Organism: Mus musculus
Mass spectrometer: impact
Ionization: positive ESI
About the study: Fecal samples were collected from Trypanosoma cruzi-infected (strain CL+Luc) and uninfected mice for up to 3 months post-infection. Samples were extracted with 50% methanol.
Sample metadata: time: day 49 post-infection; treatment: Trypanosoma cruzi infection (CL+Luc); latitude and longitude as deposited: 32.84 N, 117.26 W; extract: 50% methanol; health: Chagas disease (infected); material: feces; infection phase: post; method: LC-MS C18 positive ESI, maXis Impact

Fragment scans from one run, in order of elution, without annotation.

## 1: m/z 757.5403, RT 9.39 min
	87.0490 <260>
	99.0848 <523>
	115.0796 <442>
	117.0955 <911>
	133.0890 <471>
	157.1084 <379>
	157.1262 <421>
	175.1357 <1000>
	177.1150 <409>
	186.1274 <421>
	215.1492 <277>
	233.1779 <413>
	313.2021 <305>
	389.2536 <721>
	390.2507 <243>
	447.2946 <872>
	448.2996 <292>
	505.3315 <683>
	563.3752 <557>
	621.4167 <501>
	622.4217 <292>
	679.4611 <521>
	698.1292 <449>
	698.4630 <519>
	698.8010 <231>
	737.4973 <455>
	739.4915 <236>
	755.0048 <261>

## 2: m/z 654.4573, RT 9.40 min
	87.0488 <454>
	89.0649 <235>
	99.0848 <360>
	115.0801 <637>
	117.0948 <1000>
	133.0910 <434>
	157.1268 <346>
	175.1356 <707>
	233.1751 <255>
	349.1852 <300>
	371.2411 <237>
	389.2534 <292>
	393.2156 <249>
	446.2800 <226>
	447.2908 <387>
	463.2921 <235>
	493.2993 <242>
	505.3342 <270>
	563.3755 <215>
	621.4168 <307>
	639.3961 <266>
	651.4113 <653>
	651.7494 <456>
	652.0891 <323>
	652.4244 <229>

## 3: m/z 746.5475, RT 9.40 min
	87.0495 <54>
	99.0850 <56>
	115.0802 <72>
	117.0951 <200>
	133.0888 <53>
	157.1082 <75>
	157.1262 <104>
	175.1362 <169>
	186.1271 <80>
	233.1780 <96>
	313.2022 <68>
	331.2127 <82>
	389.2531 <199>
	390.2562 <53>
	447.2951 <249>
	448.2969 <54>
	505.3350 <252>
	506.3382 <70>
	563.3763 <189>
	564.3806 <74>
	621.4189 <190>
	622.4236 <58>
	679.4603 <167>
	680.4623 <69>
	737.5029 <123>
	738.5082 <49>
	743.9989 <44>
	744.8468 <1000>

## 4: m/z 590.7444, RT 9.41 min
	87.0502 <448>
	99.0866 <248>
	108.0908 <387>
	115.0793 <409>
	117.0949 <1000>
	133.0895 <234>
	157.1303 <286>
	175.1364 <645>
	177.1149 <282>
	186.1284 <289>
	331.2084 <345>
	371.2391 <252>
	389.2543 <838>
	424.2572 <282>
	435.2590 <241>
	439.2853 <220>
	447.2510 <298>
	447.2937 <575>
	503.3239 <302>
	505.3339 <325>
	563.3760 <307>
	585.4175 <223>
	587.4360 <250>
	587.8878 <475>
	588.1324 <805>
	588.3763 <377>
	588.4015 <518>
	588.6329 <246>

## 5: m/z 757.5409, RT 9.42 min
	99.0848 <283>
	115.0784 <366>
	117.0963 <1000>
	133.0901 <273>
	157.1087 <436>
	175.1351 <672>
	186.1275 <476>
	233.1773 <379>
	331.2125 <294>
	389.2557 <637>
	447.2937 <940>
	448.2975 <266>
	505.3354 <807>
	506.3371 <247>
	563.3768 <805>
	564.3807 <251>
	621.4191 <699>
	622.4294 <279>
	679.4622 <538>
	680.4664 <235>
	698.1401 <227>
	698.4658 <276>
	732.1470 <358>
	732.4831 <374>
	732.8190 <291>
	737.5021 <349>
	754.5028 <239>
	754.7565 <259>

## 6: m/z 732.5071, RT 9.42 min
	87.0496 <484>
	89.0640 <274>
	99.0850 <487>
	108.0905 <658>
	115.0793 <555>
	117.0955 <1000>
	133.0910 <334>
	137.1100 <559>
	157.1275 <604>
	166.1315 <234>
	175.1360 <971>
	177.1167 <341>
	233.1767 <589>
	282.2817 <203>
	389.2459 <210>
	447.2920 <205>
	505.3334 <249>
	554.5183 <489>
	555.5221 <212>
	563.3764 <246>
	621.4138 <244>
	678.1053 <208>
	678.4443 <229>
	679.4566 <208>
	729.0020 <368>
	729.4933 <519>
	729.9958 <202>
	730.1228 <231>

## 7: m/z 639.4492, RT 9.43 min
	87.0485 <245>
	89.0639 <277>
	99.0851 <249>
	108.0880 <243>
	115.0793 <377>
	117.0945 <712>
	133.0896 <560>
	137.1091 <212>
	157.1263 <493>
	175.1373 <490>
	177.1173 <211>
	233.1781 <285>
	349.1852 <194>
	389.2521 <302>
	447.2921 <318>
	479.2847 <221>
	505.3300 <220>
	563.3830 <207>
	581.3456 <233>
	635.6582 <193>
	635.9108 <1000>
	636.1682 <796>
	636.4106 <383>
	636.7385 <212>
	637.0688 <272>
	637.4280 <763>
	637.6849 <636>
	637.9395 <518>

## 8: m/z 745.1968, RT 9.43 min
	81.0368 <191>
	87.0491 <272>
	99.0844 <296>
	115.0797 <386>
	117.0949 <1000>
	157.1248 <397>
	175.1366 <788>
	186.1277 <457>
	233.1775 <500>
	313.2021 <315>
	331.2084 <342>
	371.2429 <328>
	389.2522 <901>
	447.2945 <971>
	448.2960 <200>
	496.3302 <210>
	505.3357 <889>
	561.3582 <199>
	563.3762 <790>
	619.4012 <183>
	621.4225 <626>
	679.4600 <540>
	737.5034 <501>
	741.4764 <284>
	741.8146 <364>
	742.1500 <414>
	742.4835 <299>
	743.4984 <186>

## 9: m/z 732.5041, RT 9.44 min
	87.0486 <462>
	99.0855 <308>
	108.0902 <427>
	115.0801 <654>
	117.0953 <1000>
	133.0893 <327>
	137.1114 <220>
	157.1264 <464>
	166.1322 <129>
	175.1366 <681>
	177.1163 <215>
	233.1790 <424>
	349.1895 <143>
	389.2502 <259>
	447.2924 <272>
	496.3313 <146>
	505.3302 <231>
	563.3768 <196>
	621.4158 <179>
	672.7938 <145>
	678.1071 <146>
	678.4387 <183>
	679.4589 <231>
	717.4731 <128>
	729.0015 <402>
	729.4943 <369>
	729.9900 <172>
	730.1346 <134>

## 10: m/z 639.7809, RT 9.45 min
	87.0498 <232>
	89.0648 <230>
	99.0865 <357>
	108.0907 <431>
	115.0809 <494>
	117.0951 <611>
	133.0908 <425>
	157.1264 <484>
	175.1356 <777>
	177.1144 <216>
	233.1759 <236>
	305.1584 <199>
	313.2027 <228>
	363.2003 <214>
	389.2559 <262>
	407.2289 <303>
	421.2393 <245>
	424.2785 <214>
	447.2961 <543>
	505.3238 <284>
	523.3090 <241>
	581.3530 <343>
	621.4220 <215>
	636.4162 <329>
	636.7339 <235>
	637.4323 <883>
	637.6832 <1000>
	637.9376 <599>

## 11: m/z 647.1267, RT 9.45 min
	99.0841 <264>
	117.0961 <519>
	133.0891 <297>
	157.1271 <193>
	175.1368 <404>
	186.1274 <171>
	233.1793 <274>
	313.2029 <141>
	349.1866 <215>
	371.2400 <188>
	389.2521 <410>
	407.2236 <225>
	418.2565 <158>
	418.7605 <153>
	447.2908 <545>
	476.3003 <246>
	505.3353 <437>
	506.3409 <160>
	563.3782 <306>
	621.4140 <258>
	625.0851 <146>
	639.3945 <164>
	644.0854 <1000>
	644.4223 <987>
	644.7580 <601>
	645.0936 <420>
	645.4219 <193>
	645.4934 <146>

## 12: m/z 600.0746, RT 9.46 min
	87.0508 <509>
	99.0840 <756>
	117.0954 <935>
	175.1359 <364>
	233.1805 <371>
	349.1827 <346>
	361.1859 <293>
	389.2526 <676>
	447.2927 <1000>
	482.3041 <333>
	490.3077 <299>
	505.3290 <725>
	506.3526 <303>
	511.3195 <306>
	580.7209 <290>
	597.4173 <296>

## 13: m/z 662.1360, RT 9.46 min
	87.0483 <294>
	115.0800 <354>
	117.0951 <537>
	133.0908 <235>
	157.1266 <269>
	175.1373 <418>
	233.1783 <225>
	331.2086 <228>
	353.2069 <250>
	389.2536 <582>
	393.2121 <388>
	411.2515 <367>
	447.2937 <361>
	498.8185 <219>
	505.3373 <434>
	563.3707 <313>
	639.4284 <350>
	639.7630 <440>
	640.0916 <404>
	640.4240 <212>
	658.7593 <487>
	659.0966 <822>
	659.4439 <1000>
	659.6976 <878>
	659.7682 <288>
	659.9452 <822>
	660.1961 <594>
	660.4472 <408>

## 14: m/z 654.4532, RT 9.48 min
	87.0489 <723>
	89.0649 <304>
	99.0848 <462>
	103.0428 <359>
	108.0910 <312>
	115.0795 <535>
	117.0960 <927>
	133.0907 <429>
	157.1241 <300>
	175.1367 <357>
	313.2036 <288>
	371.2410 <341>
	380.2441 <256>
	389.2509 <1000>
	407.2288 <286>
	409.2618 <258>
	433.2754 <265>
	438.2921 <271>
	447.2924 <982>
	476.3037 <250>
	505.3337 <858>
	506.3393 <254>
	563.3726 <711>
	621.4196 <491>
	625.3705 <284>
	639.3964 <452>

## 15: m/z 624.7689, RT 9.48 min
	117.0952 <36>
	175.1366 <32>
	477.9903 <47>
	540.0085 <104>
	558.0159 <37>
	622.0297 <1000>
	623.0352 <154>

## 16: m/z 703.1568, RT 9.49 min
	87.0499 <383>
	89.0635 <394>
	99.0853 <298>
	115.0800 <610>
	117.0959 <1000>
	133.0906 <653>
	157.1238 <434>
	175.1369 <898>
	177.1164 <352>
	233.1778 <378>
	305.1583 <282>
	313.2005 <281>
	349.1856 <344>
	377.2189 <265>
	388.2450 <271>
	391.2314 <263>
	421.2460 <295>
	439.2783 <266>
	447.2937 <509>
	621.4207 <314>
	639.3987 <266>
	648.1108 <297>
	648.4410 <435>
	648.7560 <274>
	699.9790 <266>
	700.1113 <757>
	700.4473 <846>
	700.7809 <457>

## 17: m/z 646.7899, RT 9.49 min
	89.0643 <309>
	99.0845 <307>
	115.0795 <439>
	117.0950 <548>
	133.0906 <444>
	157.1258 <415>
	175.1359 <722>
	177.1157 <287>
	313.1976 <337>
	349.1838 <578>
	389.2521 <729>
	407.2298 <352>
	418.2549 <337>
	447.2889 <954>
	476.2959 <335>
	505.3298 <629>
	534.3464 <381>
	563.3752 <544>
	621.4205 <474>
	624.7515 <555>
	625.0869 <544>
	625.4264 <450>
	639.3941 <374>
	643.3996 <312>
	644.0807 <817>
	644.4180 <840>
	644.7578 <1000>
	645.0937 <546>

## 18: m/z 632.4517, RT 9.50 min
	87.0480 <312>
	89.0648 <369>
	99.0839 <276>
	115.0784 <316>
	117.0959 <829>
	133.0901 <376>
	157.1264 <338>
	175.1383 <609>
	177.1157 <268>
	313.2015 <292>
	331.2116 <296>
	351.2238 <279>
	363.2007 <381>
	371.2419 <292>
	389.2536 <567>
	425.2682 <442>
	447.2946 <675>
	454.7854 <336>
	483.3085 <321>
	505.3361 <540>
	563.3842 <527>
	610.0833 <269>
	621.4200 <286>
	629.4113 <1000>
	629.7465 <982>
	630.0833 <694>
	630.4127 <506>
	630.7503 <354>

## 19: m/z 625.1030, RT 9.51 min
	117.0956 <37>
	447.2950 <34>
	477.9905 <40>
	540.0057 <101>
	558.0165 <37>
	622.0292 <1000>
	623.0332 <168>

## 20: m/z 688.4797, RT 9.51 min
	87.0490 <243>
	99.0846 <390>
	103.0426 <162>
	115.0789 <291>
	117.0949 <655>
	133.0888 <223>
	157.1255 <357>
	175.1370 <417>
	177.1151 <254>
	233.1776 <181>
	333.1913 <149>
	389.2519 <155>
	405.2505 <229>
	419.2585 <158>
	435.2565 <152>
	447.2886 <162>
	449.2721 <240>
	490.3137 <152>
	637.4126 <161>
	681.4275 <152>
	684.9647 <659>
	685.2172 <846>
	685.4617 <1000>
	685.7195 <230>
	685.7718 <589>
	685.9692 <287>
	686.1045 <214>
	686.4402 <203>

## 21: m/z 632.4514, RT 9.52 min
	87.0487 <479>
	89.0638 <401>
	99.0841 <321>
	108.0900 <327>
	115.0792 <377>
	117.0951 <896>
	133.0903 <316>
	157.1263 <468>
	175.1366 <675>
	186.1268 <336>
	233.1779 <419>
	305.1566 <397>
	313.2005 <418>
	331.2085 <285>
	371.2415 <340>
	389.2529 <1000>
	396.2444 <330>
	425.2633 <313>
	447.2935 <774>
	448.3001 <346>
	505.3344 <475>
	563.3783 <629>
	610.0722 <450>
	610.4030 <303>
	621.4213 <507>
	629.4095 <796>
	629.7446 <893>
	630.0789 <772>

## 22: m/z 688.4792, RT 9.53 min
	87.0477 <200>
	89.0659 <200>
	99.0848 <342>
	115.0798 <337>
	117.0947 <781>
	133.0894 <382>
	157.1268 <305>
	175.1366 <518>
	177.1147 <391>
	233.1759 <243>
	389.2568 <215>
	391.2287 <216>
	405.2477 <187>
	410.2592 <210>
	447.2941 <182>
	449.2751 <197>
	453.2952 <202>
	463.2939 <210>
	609.3813 <185>
	651.4284 <203>
	667.4291 <184>
	684.9647 <807>
	685.2145 <586>
	685.4639 <1000>
	685.7134 <335>
	685.7695 <353>
	686.1043 <504>
	686.7645 <195>

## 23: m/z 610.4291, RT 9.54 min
	87.0483 <466>
	99.0855 <348>
	108.0913 <351>
	115.0795 <312>
	117.0950 <941>
	133.0895 <377>
	157.1256 <363>
	175.1358 <643>
	233.1791 <270>
	313.2002 <298>
	319.1732 <268>
	331.2107 <306>
	371.2413 <240>
	377.2122 <226>
	389.2515 <507>
	435.2544 <315>
	447.2930 <1000>
	468.2956 <257>
	493.2964 <285>
	505.3333 <613>
	551.3368 <291>
	563.3734 <462>

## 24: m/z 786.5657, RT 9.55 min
	99.0848 <367>
	108.0904 <270>
	115.0800 <274>
	117.0952 <1000>
	133.0887 <217>
	157.1242 <433>
	175.1366 <844>
	186.1279 <517>
	233.1760 <317>
	313.2007 <326>
	371.2408 <225>
	389.2507 <484>
	447.2957 <621>
	448.2981 <298>
	482.3120 <271>
	505.3335 <600>
	563.3795 <544>
	621.4194 <511>
	679.4598 <437>
	680.4606 <214>
	727.1406 <321>
	732.1469 <567>
	732.4847 <466>
	732.8198 <305>
	733.1517 <299>
	737.5017 <437>
	766.1690 <390>
	766.5048 <374>

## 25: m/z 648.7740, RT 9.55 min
	89.0641 <273>
	99.0853 <527>
	103.0421 <287>
	108.0900 <400>
	115.0794 <322>
	117.0962 <1000>
	133.0905 <352>
	157.1263 <283>
	175.1366 <852>
	349.1867 <276>
	371.2445 <326>
	380.2534 <322>
	389.2520 <807>
	445.2829 <365>
	447.2944 <736>
	468.2935 <320>
	505.3345 <577>
	545.3663 <280>
	563.3804 <436>
	621.4221 <653>
	624.7506 <503>
	625.0825 <727>
	625.4236 <450>
	629.4240 <513>

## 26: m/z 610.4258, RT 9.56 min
	81.0370 <289>
	89.0643 <265>
	99.0850 <581>
	115.0793 <445>
	117.0952 <886>
	157.1283 <381>
	175.1360 <569>
	233.1775 <292>
	313.2035 <389>
	319.1778 <261>
	371.2436 <425>
	377.2144 <289>
	381.2429 <294>
	389.2550 <814>
	424.2552 <284>
	435.2614 <293>
	447.2930 <1000>
	468.3013 <382>
	493.3031 <256>
	505.3364 <681>
	563.3750 <425>
	607.3901 <271>
	608.3691 <274>

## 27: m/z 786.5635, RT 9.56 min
	99.0838 <356>
	115.0797 <397>
	117.0956 <1000>
	157.1265 <281>
	175.1370 <826>
	186.1270 <604>
	233.1769 <617>
	313.2028 <349>
	389.2534 <728>
	447.2944 <663>
	505.3370 <944>
	563.3781 <837>
	621.4186 <560>
	679.4597 <407>
	732.1553 <299>
	732.4882 <318>
	737.5052 <388>
	766.1734 <508>
	766.5043 <602>
	766.8372 <303>
	782.8515 <260>

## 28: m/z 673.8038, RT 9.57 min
	87.0496 <202>
	89.0638 <184>
	99.0845 <278>
	108.0900 <204>
	115.0789 <263>
	117.0952 <561>
	133.0904 <327>
	157.1262 <266>
	175.1364 <336>
	177.1166 <194>
	233.1797 <220>
	377.2205 <139>
	393.2120 <158>
	405.2465 <144>
	417.2677 <144>
	419.2635 <159>
	446.2813 <148>
	447.2914 <236>
	505.3311 <180>
	565.3488 <153>
	670.4599 <173>
	670.7051 <214>
	670.7595 <202>
	671.0955 <214>
	671.4315 <245>
	671.9324 <616>
	672.1073 <159>
	672.1866 <1000>

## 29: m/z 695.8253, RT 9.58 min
	99.0854 <464>
	115.0801 <407>
	117.0955 <843>
	133.0893 <521>
	166.0934 <365>
	175.1362 <667>
	177.1161 <522>
	375.2228 <361>
	389.2538 <388>
	404.2414 <409>
	433.2580 <587>
	437.2379 <309>
	447.2924 <666>
	491.3066 <338>
	505.3345 <451>
	520.3229 <421>
	549.3515 <455>
	563.3772 <449>
	621.4167 <363>
	669.4034 <332>
	673.4468 <925>
	673.7806 <924>
	674.1133 <725>
	692.4446 <378>
	692.7806 <910>
	693.1177 <868>
	693.4540 <1000>
	693.7823 <531>

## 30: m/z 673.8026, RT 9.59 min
	87.0474 <409>
	89.0640 <465>
	99.0842 <430>
	108.0917 <385>
	115.0802 <639>
	117.0954 <1000>
	133.0892 <610>
	157.1261 <460>
	175.1354 <654>
	177.1152 <442>
	233.1770 <287>
	313.1989 <270>
	349.1888 <320>
	389.2516 <406>
	393.2062 <305>
	447.2892 <542>
	451.2503 <237>
	465.2670 <233>
	505.3387 <389>
	619.4039 <245>
	621.4198 <350>
	625.3807 <288>
	670.6998 <338>
	670.7648 <351>
	670.9581 <341>
	671.4424 <502>
	671.9343 <699>
	672.1837 <968>

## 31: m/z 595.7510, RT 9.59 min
	81.0379 <254>
	87.0492 <461>
	89.0630 <282>
	99.0840 <297>
	108.0887 <264>
	117.0945 <710>
	133.0891 <315>
	157.1072 <355>
	157.1217 <347>
	175.1376 <1000>
	313.2024 <309>
	331.2122 <287>
	333.1894 <246>
	389.2518 <951>
	391.2359 <239>
	405.2453 <319>
	429.2785 <279>
	446.2909 <330>
	447.2981 <779>
	449.2791 <299>
	463.2893 <263>
	504.3268 <287>
	505.3365 <682>
	507.3152 <300>
	563.3829 <350>
	565.3642 <300>
	579.3726 <241>
	593.3842 <267>

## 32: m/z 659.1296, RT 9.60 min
	87.0492 <432>
	89.0633 <311>
	99.0841 <363>
	115.0772 <438>
	117.0955 <1000>
	133.0887 <644>
	157.1271 <402>
	175.1361 <666>
	233.1765 <377>
	349.1871 <308>
	363.1993 <269>
	389.2549 <276>
	419.2683 <260>
	439.2784 <262>
	447.2956 <695>
	449.2762 <332>
	483.3026 <267>
	493.2986 <270>
	621.4233 <366>
	623.3969 <275>
	639.4040 <262>
	656.0875 <431>
	656.4256 <362>

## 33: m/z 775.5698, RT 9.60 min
	99.0851 <297>
	115.0797 <335>
	117.0954 <1000>
	157.1076 <269>
	157.1258 <323>
	175.1368 <807>
	186.1288 <310>
	233.1775 <378>
	313.2022 <235>
	331.2114 <263>
	371.2423 <218>
	389.2519 <756>
	390.2563 <222>
	445.2804 <190>
	447.2938 <978>
	448.2956 <209>
	503.3217 <200>
	505.3347 <836>
	506.3401 <218>
	563.3785 <696>
	621.4185 <642>
	622.4201 <233>
	679.4603 <482>
	680.4666 <197>
	737.5032 <521>
	751.5002 <184>
	751.8328 <304>
	752.1660 <235>

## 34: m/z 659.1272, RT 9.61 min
	87.0485 <528>
	89.0646 <508>
	99.0851 <677>
	108.0906 <452>
	115.0792 <770>
	117.0948 <1000>
	133.0901 <788>
	157.1258 <609>
	175.1373 <701>
	177.1156 <327>
	233.1805 <583>
	349.1837 <385>
	389.2552 <748>
	435.2573 <316>
	439.2789 <334>
	447.2922 <619>
	505.3299 <326>
	523.3116 <542>
	563.3771 <325>
	621.4182 <533>
	639.3956 <575>
	656.4230 <378>

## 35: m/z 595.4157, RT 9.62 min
	87.0470 <362>
	99.0854 <676>
	103.0432 <382>
	108.0912 <435>
	115.0823 <405>
	117.0961 <676>
	133.0905 <304>
	142.9431 <1000>
	157.1250 <716>
	175.1366 <860>
	233.1776 <317>
	310.3153 <354>
	313.1973 <415>
	389.2510 <679>
	390.2552 <385>
	391.2389 <362>
	431.2661 <427>
	438.2854 <322>
	447.2910 <724>
	448.2947 <327>
	460.2847 <302>
	463.2839 <312>
	505.3344 <817>
	506.3310 <317>
	563.3755 <900>
	592.1352 <417>
	592.3973 <483>

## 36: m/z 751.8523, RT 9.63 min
	87.0492 <631>
	89.0634 <289>
	99.0850 <615>
	108.0893 <491>
	115.0788 <500>
	117.0955 <1000>
	133.0901 <504>
	137.1115 <453>
	144.0817 <266>
	157.1257 <805>
	166.0930 <287>
	166.1317 <285>
	175.1374 <949>
	177.1159 <411>
	233.1791 <547>
	371.2444 <277>
	389.2488 <366>
	447.2970 <568>
	496.3287 <300>
	505.3372 <457>
	521.3340 <273>
	621.4232 <307>
	679.4606 <288>
	697.4485 <581>
	736.8167 <427>
	737.4992 <432>
	749.1459 <285>
	749.4978 <319>

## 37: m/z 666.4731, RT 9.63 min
	87.0486 <219>
	89.0645 <349>
	115.0793 <267>
	117.0949 <601>
	133.0906 <377>
	157.1268 <208>
	175.1362 <347>
	233.1779 <283>
	313.2018 <229>
	349.1867 <229>
	389.2496 <664>
	418.2514 <209>
	425.2636 <206>
	447.2891 <680>
	476.2953 <224>
	505.3326 <428>
	534.3382 <285>
	563.3657 <385>
	581.3555 <204>
	621.4144 <327>
	644.1000 <299>
	644.4368 <391>
	644.7681 <203>
	662.9619 <253>
	663.4346 <750>
	663.7681 <1000>
	664.1053 <477>
	664.4341 <520>

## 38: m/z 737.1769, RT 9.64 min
	87.0496 <451>
	89.0656 <285>
	99.0855 <677>
	115.0795 <484>
	117.0954 <1000>
	133.0900 <687>
	144.0820 <261>
	157.1272 <477>
	175.1372 <652>
	177.1178 <371>
	233.1770 <331>
	380.2517 <303>
	389.2479 <437>
	409.2711 <362>
	438.2865 <390>
	439.2761 <273>
	447.2888 <474>
	467.3144 <330>
	467.8164 <282>
	496.3334 <289>
	623.3976 <294>
	682.7819 <444>
	683.1126 <565>
	683.4462 <351>
	688.4623 <325>
	734.1389 <503>
	734.4668 <473>
	735.5054 <836>

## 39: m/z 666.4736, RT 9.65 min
	87.0489 <365>
	99.0857 <416>
	117.0958 <1000>
	133.0899 <377>
	157.1261 <385>
	175.1358 <801>
	331.2115 <518>
	349.1857 <611>
	371.2431 <306>
	389.2473 <913>
	407.2277 <366>
	418.2577 <525>
	447.2904 <815>
	476.2999 <337>
	505.3301 <729>
	534.3453 <407>
	563.3702 <708>
	621.4153 <479>
	639.4023 <328>
	644.1003 <491>
	644.4327 <709>
	644.7679 <424>
	662.9664 <675>
	663.0742 <491>
	663.4380 <979>
	663.7665 <604>
	664.1080 <813>
	664.4355 <677>

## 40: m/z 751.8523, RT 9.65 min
	87.0482 <486>
	99.0846 <691>
	108.0903 <704>
	115.0796 <545>
	117.0955 <1000>
	133.0889 <424>
	157.1259 <851>
	166.1316 <290>
	175.1361 <848>
	177.1169 <266>
	186.1270 <318>
	195.1536 <239>
	233.1775 <452>
	389.2498 <446>
	447.2917 <547>
	505.3372 <311>
	563.3745 <497>
	621.4194 <451>
	679.4642 <423>
	697.4543 <551>
	697.7908 <435>
	698.1264 <311>
	707.2325 <264>
	736.8198 <275>
	737.1595 <333>
	737.4980 <308>
	749.5002 <274>
	750.0137 <258>

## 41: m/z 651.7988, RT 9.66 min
	117.0954 <562>
	133.0900 <241>
	157.1264 <215>
	175.1371 <295>
	233.1786 <219>
	305.1595 <258>
	363.2041 <272>
	389.2517 <360>
	396.2467 <355>
	421.2437 <210>
	425.2632 <349>
	447.2938 <576>
	454.2838 <216>
	483.3075 <253>
	505.3340 <359>
	512.3281 <204>
	621.4221 <206>
	648.4388 <662>
	648.6867 <1000>
	648.7586 <709>
	648.9378 <718>
	649.0952 <738>
	649.1865 <407>
	649.4312 <720>
	649.7612 <292>
	649.9249 <597>
	650.1024 <231>
	650.1747 <615>

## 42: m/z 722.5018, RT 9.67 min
	87.0487 <440>
	99.0846 <323>
	115.0788 <332>
	117.0951 <1000>
	133.0900 <730>
	157.1267 <522>
	175.1374 <651>
	177.1153 <251>
	233.1775 <411>
	347.2058 <233>
	349.1879 <238>
	447.2851 <234>
	454.2917 <227>
	461.2878 <263>
	463.2874 <240>
	505.3198 <238>
	563.3685 <243>
	579.3705 <276>
	623.3964 <277>
	667.7920 <232>
	668.1100 <410>
	668.4389 <332>
	681.4459 <258>
	719.4647 <536>
	719.7967 <306>
	719.9723 <374>
	720.1340 <482>
	720.2129 <256>

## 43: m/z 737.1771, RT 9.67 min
	87.0482 <278>
	99.0846 <410>
	115.0803 <444>
	117.0948 <1000>
	133.0908 <617>
	157.1268 <323>
	175.1361 <558>
	233.1767 <471>
	371.2428 <234>
	389.2499 <325>
	409.2679 <382>
	438.2854 <275>
	447.2859 <397>
	496.3253 <256>
	505.3314 <372>
	549.3619 <240>
	563.3748 <319>
	651.4309 <328>
	679.4722 <286>
	682.7838 <344>
	683.1169 <366>
	683.4547 <540>
	683.7828 <236>
	695.4646 <248>
	722.1418 <387>
	722.4810 <379>
	734.4897 <277>
	735.5068 <913>

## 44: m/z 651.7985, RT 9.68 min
	115.0807 <279>
	117.0951 <612>
	175.1371 <440>
	233.1786 <281>
	305.1586 <214>
	363.2021 <242>
	367.2200 <252>
	389.2533 <492>
	396.2445 <309>
	425.2646 <383>
	447.2946 <453>
	454.2866 <397>
	505.3351 <333>
	512.3270 <243>
	563.3771 <227>
	621.4226 <225>
	629.4216 <251>
	629.7604 <256>
	648.4372 <746>
	648.6903 <1000>
	648.7535 <422>
	648.9360 <763>
	649.0895 <499>
	649.1862 <299>
	649.4320 <644>
	649.7618 <295>
	649.9216 <429>
	650.1768 <460>

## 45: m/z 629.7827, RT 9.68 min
	87.0498 <145>
	89.0642 <91>
	99.0848 <91>
	108.0903 <138>
	115.0796 <68>
	117.0952 <321>
	137.1114 <70>
	175.1374 <190>
	186.1286 <67>
	233.1796 <138>
	313.2014 <89>
	371.2425 <91>
	377.2210 <71>
	389.2556 <162>
	391.2347 <60>
	447.2931 <130>
	449.2793 <92>
	493.3003 <103>
	505.3338 <82>
	563.3799 <86>
	609.3898 <71>
	621.4215 <82>
	626.4212 <115>
	626.6729 <168>
	626.9241 <146>
	627.4209 <77>
	627.9121 <722>
	628.1592 <1000>

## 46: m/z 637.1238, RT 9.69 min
	108.0907 <323>
	115.0803 <351>
	117.0961 <810>
	133.0899 <480>
	157.1274 <426>
	175.1367 <583>
	186.1260 <301>
	233.1784 <362>
	313.2015 <332>
	319.1744 <306>
	374.2297 <414>
	377.2155 <544>
	380.2513 <280>
	389.2494 <404>
	403.2527 <297>
	409.2685 <381>
	432.2713 <436>
	447.2956 <694>
	461.2950 <422>
	490.3131 <340>
	505.3349 <482>
	519.3371 <313>
	563.3776 <359>
	634.0806 <1000>
	634.4204 <845>
	634.7489 <803>
	635.0875 <460>
	635.4181 <442>

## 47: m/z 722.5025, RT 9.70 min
	87.0481 <319>
	89.0644 <379>
	99.0857 <544>
	108.0918 <194>
	115.0796 <375>
	117.0949 <1000>
	133.0898 <550>
	157.1249 <356>
	175.1343 <455>
	177.1169 <373>
	233.1781 <318>
	389.2519 <225>
	403.2447 <213>
	410.2563 <198>
	447.2872 <377>
	539.3004 <191>
	621.4083 <209>
	637.4120 <212>
	667.4552 <221>
	667.8047 <189>
	668.1077 <315>
	668.4374 <430>
	669.0964 <285>
	719.4586 <347>
	719.7205 <210>
	719.7926 <237>
	720.1270 <207>
	720.9906 <197>

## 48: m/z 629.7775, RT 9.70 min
	87.0492 <190>
	99.0856 <127>
	108.0911 <146>
	115.0795 <166>
	117.0954 <356>
	133.0900 <154>
	137.1119 <96>
	157.1255 <110>
	166.1320 <99>
	175.1359 <230>
	233.1774 <143>
	313.2030 <103>
	333.1945 <99>
	377.2174 <186>
	389.2538 <226>
	435.2568 <102>
	447.2961 <238>
	468.3016 <117>
	505.3411 <136>
	551.3413 <129>
	609.3834 <103>
	621.4175 <117>
	626.4291 <156>
	626.6755 <150>
	626.9207 <140>
	627.1759 <101>
	627.9086 <625>
	628.1601 <1000>

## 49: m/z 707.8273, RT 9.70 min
	87.0486 <314>
	89.0647 <605>
	99.0851 <560>
	115.0801 <301>
	117.0951 <1000>
	133.0901 <805>
	157.1263 <444>
	175.1361 <497>
	177.1186 <438>
	333.1917 <274>
	347.2088 <285>
	381.2387 <276>
	381.7424 <279>
	391.2312 <284>
	393.2152 <295>
	447.2925 <350>
	461.2927 <309>
	463.2938 <297>
	497.3211 <355>
	579.3677 <290>
	653.4257 <464>
	653.7628 <361>
	667.4277 <398>
	695.4567 <306>
	704.7843 <634>
	705.1196 <536>
	705.4760 <336>
	706.1328 <275>

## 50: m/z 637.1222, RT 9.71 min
	108.0914 <307>
	117.0949 <1000>
	133.0904 <468>
	157.1072 <296>
	157.1266 <289>
	175.1366 <548>
	233.1787 <273>
	319.1730 <342>
	377.2173 <528>
	380.2485 <260>
	389.2547 <587>
	403.2504 <512>
	409.2699 <391>
	432.2708 <496>
	435.2556 <283>
	438.2948 <288>
	447.2957 <604>
	461.2923 <393>
	490.3145 <548>
	505.3344 <574>
	563.3785 <463>
	621.4229 <278>
	634.0792 <702>
	634.4167 <594>
	634.7531 <595>
	634.9111 <294>
	635.0807 <507>
	635.4102 <547>

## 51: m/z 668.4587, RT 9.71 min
	87.0489 <342>
	89.0640 <282>
	117.0953 <650>
	132.1058 <319>
	133.0887 <358>
	137.1100 <223>
	175.1366 <425>
	186.1273 <216>
	233.1787 <587>
	313.1983 <284>
	331.2126 <247>
	342.2237 <310>
	371.2414 <299>
	387.2378 <250>
	389.2507 <673>
	447.2919 <603>
	505.3357 <814>
	563.3738 <428>
	614.7451 <246>
	621.4107 <371>
	644.0963 <999>
	644.4340 <1000>
	644.7672 <441>
	665.1816 <296>
	665.4355 <342>
	665.9603 <494>
	666.2112 <439>
	666.4481 <507>
